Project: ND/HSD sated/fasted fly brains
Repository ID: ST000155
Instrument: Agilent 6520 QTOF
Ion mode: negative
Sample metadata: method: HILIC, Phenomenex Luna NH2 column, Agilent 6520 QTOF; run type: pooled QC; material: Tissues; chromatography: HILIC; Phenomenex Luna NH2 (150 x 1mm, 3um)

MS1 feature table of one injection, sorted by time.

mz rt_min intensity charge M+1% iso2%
183.005 11.47 1.6e3 - - -
384.950 11.47 1.5e3 - - -
466.952 11.47 1.4e3 - - -
458.909 11.47 1.3e3 - - -
575.990 11.47 1.3e3 - - -
678.869 11.47 9.2e2 - - -
798.926 11.47 9.0e2 - - -
580.886 11.47 6.9e2 - - -
504.993 11.48 1.8e3 - - -
99.006 11.48 1.8e3 - - -
444.971 11.48 1.6e3 - - -
734.864 11.48 1.6e3 - - -
470.028 11.48 1.5e3 - - -
544.920 11.48 1.4e3 - - -
762.948 11.48 1.3e3 - - -
522.927 11.48 1.2e3 - - -
703.185 11.48 9.6e2 - - -
478.973 11.48 9.2e2 - - -
442.992 11.48 8.8e2 - - -
686.869 11.48 8.7e2 - - -
592.841 11.48 8.4e2 - - -
325.016 11.48 8.1e2 - - -
514.876 11.48 7.6e2 - - -
646.838 11.48 7.3e2 - - -
574.899 11.50 1.8e3 - - -
716.923 11.50 1.6e3 - - -
622.888 11.50 1.3e3 - - -
330.995 11.50 1.1e3 - - -
486.888 11.50 8.6e2 - - -
736.891 11.50 8.1e2 - - -
577.000 11.50 7.5e2 - - -
680.952 11.52 2.3e3 - - -
258.046 11.52 1.9e3 - - -
236.064 11.52 1.9e3 - - -
340.048 11.52 1.4e3 - - -
586.994 11.52 9.6e2 - - -
131.046 11.52 9.5e2 - - -
691.978 11.52 9.5e2 - - -
756.844 11.52 9.1e2 - - -
704.878 11.52 8.7e2 - - -
768.846 11.52 8.1e2 - - -
712.957 11.52 7.9e2 - - -
282.971 11.52 7.0e2 - - -
701.191 11.53 2.0e3 - - -
696.974 11.53 1.9e3 - - -
720.920 11.53 1.1e3 - - -
708.870 11.53 1.0e3 - - -
498.895 11.53 9.1e2 - - -
420.932 11.53 8.0e2 - - -
694.866 11.53 7.8e2 - - -
844.915 11.53 7.0e2 - - -
710.888 11.55 1.4e3 - - -
714.941 11.55 1.2e3 - - -
676.839 11.55 8.8e2 - - -
874.857 11.55 7.0e2 - - -
590.972 11.58 2.1e3 - - -
680.963 11.58 1.9e3 - - -
255.277 11.58 1.7e3 - - -
346.061 11.58 1.6e3 - - -
328.943 11.58 1.4e3 - - -
494.941 11.58 1.1e3 - - -
60.050 11.58 1.1e3 - - -
352.903 11.58 1.1e3 - - -
193.097 11.58 7.2e2 - - -
205.014 11.60 2.2e3 - - -
259.029 11.60 1.6e3 - - -
276.986 11.60 1.2e3 - - -
716.941 11.60 1.2e3 - - -
956.971 11.60 1.2e3 - - -
176.970 11.60 7.4e2 - - -
99.044 11.62 1.8e3 - - -
262.974 11.62 1.7e3 - - -
470.067 11.62 1.6e3 - - -
510.972 11.62 1.2e3 - - -
715.055 11.62 1.1e3 - - -
487.010 11.62 1.1e3 - - -
255.005 11.62 1.1e3 - - -
592.972 11.62 1.0e3 - - -
178.029 11.62 8.9e2 - - -
373.049 11.62 7.9e2 - - -
59.117 11.62 7.8e2 - - -
416.943 11.62 7.7e2 - - -
127.041 11.63 2.1e3 - - -
239.010 11.63 1.1e3 - - -
227.245 11.63 7.8e2 - - -
608.931 11.67 1.6e3 - - -
609.015 11.67 1.5e3 - - -
550.896 11.67 1.4e3 - - -
529.010 11.67 1.1e3 - - -
296.095 11.67 1.1e3 - - -
131.086 11.67 1.0e3 - - -
258.968 11.67 9.0e2 - - -
325.058 11.67 8.4e2 - - -
624.874 11.67 8.3e2 - - -
485.016 11.68 2.3e3 - - -
323.011 11.68 2.0e3 - - -
484.932 11.68 1.8e3 - - -
468.897 11.68 1.3e3 - - -
480.981 11.68 1.1e3 - - -
692.883 11.68 1.0e3 - - -
